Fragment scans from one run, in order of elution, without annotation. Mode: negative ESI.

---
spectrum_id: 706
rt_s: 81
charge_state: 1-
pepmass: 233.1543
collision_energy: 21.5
ms2:
  233.1542: 999
  83.0485: 37
  206.9346: 23
  195.9066: 20

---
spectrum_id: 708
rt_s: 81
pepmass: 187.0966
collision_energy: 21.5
ms2:
  187.0966: 999
  125.0959: 372
  113.9247: 278
  99.9243: 138
  142.9276: 101
  158.8917: 95
  98.9374: 87
  159.8925: 69
  143.8983: 62
  97.9298: 59
  141.1271: 54
  140.8991: 38

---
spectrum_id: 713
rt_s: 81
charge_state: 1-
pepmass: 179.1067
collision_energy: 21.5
ms2:
  179.1067: 999
  69.9290: 14

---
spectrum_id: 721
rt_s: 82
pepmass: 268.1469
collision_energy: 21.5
ms2:
  268.1457: 999
  70.0002: 134
  70.0039: 22
  173.0699: 12
  83.9972: 11

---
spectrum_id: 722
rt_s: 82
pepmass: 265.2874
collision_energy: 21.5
ms2:
  96.9583: 999
  79.9568: 426

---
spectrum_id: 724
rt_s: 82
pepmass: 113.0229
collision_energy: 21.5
ms2:
  68.9942: 999
  69.5507: 28

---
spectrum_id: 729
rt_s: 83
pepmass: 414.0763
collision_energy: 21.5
ms2:
  265.1477: 999
  370.0869: 59
  266.1505: 43
  112.9842: 26
  61.8926: 21
  73.0111: 21
  99.9243: 21

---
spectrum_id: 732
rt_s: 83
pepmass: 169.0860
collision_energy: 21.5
ms2:
  125.0959: 999
  70.0039: 391
  69.9994: 384
  169.0857: 350
  119.1501: 63
  89.0426: 62

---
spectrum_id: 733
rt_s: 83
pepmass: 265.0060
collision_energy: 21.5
ms2:
  96.9583: 999

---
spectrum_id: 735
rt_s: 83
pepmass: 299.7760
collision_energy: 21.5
ms2:
  299.7760: 999
  71.0501: 175
  199.8496: 61
  217.8938: 33
  283.8412: 32
  234.1268: 32
  65.0485: 30
  94.1260: 27
  77.0964: 26
  196.8306: 26

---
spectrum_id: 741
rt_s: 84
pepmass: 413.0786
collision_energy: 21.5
ms2:
  265.1477: 999
  154.8947: 196
  367.0742: 94
  321.0673: 94

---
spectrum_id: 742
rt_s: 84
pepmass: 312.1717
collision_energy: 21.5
ms2:
  312.1717: 999
  172.1050: 113
  171.1014: 101
  294.2153: 77
  202.1156: 35
  111.8598: 31
  276.2061: 30
  201.1131: 28
  109.8630: 26
  82.8828: 24

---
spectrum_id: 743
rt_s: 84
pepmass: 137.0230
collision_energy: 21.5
ms2:
  137.0232: 999
  93.0441: 121
  93.0332: 119

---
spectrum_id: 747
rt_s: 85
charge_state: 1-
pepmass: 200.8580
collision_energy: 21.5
ms2:
  200.8585: 999
  99.9242: 75

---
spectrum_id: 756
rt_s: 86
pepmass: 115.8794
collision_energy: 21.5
ms2:
  99.9242: 999
  115.8820: 55

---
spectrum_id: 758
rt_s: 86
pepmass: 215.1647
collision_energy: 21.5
ms2:
  215.1646: 999
  59.0123: 271
  199.8504: 232
  201.8651: 208
  120.9207: 190
  197.8553: 152
  99.9243: 110
  115.9191: 99
  77.8989: 82

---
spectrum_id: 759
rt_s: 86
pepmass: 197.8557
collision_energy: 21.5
ms2:
  197.8559: 999
  71.2262: 105
  71.2301: 63
  54.0884: 29
  55.0452: 28
  152.5301: 27
  71.2210: 26
  120.2132: 25
  130.1257: 24

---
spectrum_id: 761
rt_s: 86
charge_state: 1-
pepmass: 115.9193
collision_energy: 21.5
ms2:
  115.9193: 999
  99.9242: 94

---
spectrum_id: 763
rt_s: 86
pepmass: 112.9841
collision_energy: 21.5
ms2:
  68.9942: 999
  112.9841: 101

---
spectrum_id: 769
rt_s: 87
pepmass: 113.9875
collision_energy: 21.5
ms2:
  68.9942: 999
  69.9976: 986
  97.9298: 515
  113.9875: 231
  97.0110: 63
  54.9709: 57

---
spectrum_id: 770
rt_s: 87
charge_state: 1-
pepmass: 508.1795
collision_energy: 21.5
ms2:
  112.9841: 999
  68.9942: 88
  263.8140: 22

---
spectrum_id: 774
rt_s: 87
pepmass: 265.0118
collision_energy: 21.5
ms2:
  96.9583: 999

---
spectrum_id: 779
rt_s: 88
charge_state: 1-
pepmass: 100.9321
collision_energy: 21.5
ms2:
  100.9321: 999
  100.9245: 401
  99.9242: 311
  100.9029: 8
  100.9644: 6
  100.8974: 6

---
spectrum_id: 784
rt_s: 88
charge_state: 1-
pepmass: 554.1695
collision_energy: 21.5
ms2:
  158.9744: 999
  115.9192: 279
  100.9320: 101
  266.1502: 33
  513.8729: 26
  203.1678: 23
  55.0261: 22

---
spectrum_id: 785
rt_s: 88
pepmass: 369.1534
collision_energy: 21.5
ms2:
  112.9841: 999
  68.9942: 111
  242.1045: 65
  132.1483: 62

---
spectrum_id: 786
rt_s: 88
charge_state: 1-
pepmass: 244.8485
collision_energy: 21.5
ms2:
  200.8580: 999
  99.9241: 185
  186.8995: 37
  201.1693: 34
  227.1407: 32
  237.7522: 32
  180.0002: 31
  120.1269: 28

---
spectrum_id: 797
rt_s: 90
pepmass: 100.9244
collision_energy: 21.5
ms2:
  100.9321: 999
  100.9245: 461
  99.9242: 389
  100.9012: 8
  100.9664: 7
  101.0226: 6
  100.8940: 5

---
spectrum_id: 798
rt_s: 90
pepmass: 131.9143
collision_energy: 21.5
ms2:
  115.9192: 999
  99.9242: 140
  100.9321: 54

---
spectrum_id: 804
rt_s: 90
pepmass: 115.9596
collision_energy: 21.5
ms2:
  99.9243: 999
  70.5419: 126
  115.9610: 60

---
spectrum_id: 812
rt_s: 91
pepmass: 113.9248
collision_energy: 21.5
ms2:
  113.9248: 999
  68.9942: 195
  69.9975: 149
  97.9298: 99

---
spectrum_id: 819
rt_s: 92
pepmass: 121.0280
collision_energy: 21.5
ms2:
  121.0281: 999
  69.5845: 248
  69.5802: 248
  100.6078: 37
  105.7412: 34
  100.9163: 30

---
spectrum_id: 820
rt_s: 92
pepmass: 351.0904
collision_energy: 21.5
ms2:
  131.9142: 999
  99.9242: 397
  351.0898: 40
  306.0507: 26

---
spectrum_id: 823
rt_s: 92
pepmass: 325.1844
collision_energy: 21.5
ms2:
  325.1839: 999
  174.9563: 23
  250.8329: 21
  135.8730: 21
  88.0878: 20
  178.8130: 20

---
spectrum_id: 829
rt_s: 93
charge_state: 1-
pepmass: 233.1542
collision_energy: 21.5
ms2:
  233.1542: 999
  69.9675: 73
  69.9633: 23
  181.0918: 8
  166.1117: 8
  114.9968: 8

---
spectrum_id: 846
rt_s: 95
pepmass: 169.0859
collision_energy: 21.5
ms2:
  125.0958: 999
  169.0861: 355
  106.9762: 61
  105.9432: 53
  120.9020: 50
  167.0847: 49

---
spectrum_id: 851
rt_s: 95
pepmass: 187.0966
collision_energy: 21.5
ms2:
  187.0967: 999
  113.9249: 332
  125.0955: 323
  99.9243: 140
  98.9376: 125
  97.9297: 113
  142.9270: 110
  159.8923: 71
  158.8923: 65
  115.9195: 63
  143.8985: 55
  51.0338: 41

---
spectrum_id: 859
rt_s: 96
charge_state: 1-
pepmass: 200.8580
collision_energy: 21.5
ms2:
  200.8585: 999
  99.9242: 81

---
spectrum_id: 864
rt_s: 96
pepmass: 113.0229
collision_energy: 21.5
ms2:
  68.9942: 999

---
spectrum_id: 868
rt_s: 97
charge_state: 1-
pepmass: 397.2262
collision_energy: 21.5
ms2:
  397.2265: 999
  71.2280: 119
  71.2228: 68
  71.2314: 66
  338.1573: 43
  113.5592: 42
  262.2640: 41
  97.6830: 36
  65.5460: 31

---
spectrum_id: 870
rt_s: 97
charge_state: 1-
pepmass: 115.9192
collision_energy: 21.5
ms2:
  115.9192: 999
  99.9243: 115
  70.4665: 28

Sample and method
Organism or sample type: Solanum lycopersicum
Mass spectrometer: Thermo Q Exactive Plus Orbitrap
Run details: method: C30 reversed phase, negative mode; strain: Moneymaker; extract: isopropanol/chloroform/methanol lipid extraction; treatment: control (no waterlogging); material: roots; chromatography: Reversed phase; Thermo Accucore C30 (150 x 2.1mm,2.6um)
Dataset: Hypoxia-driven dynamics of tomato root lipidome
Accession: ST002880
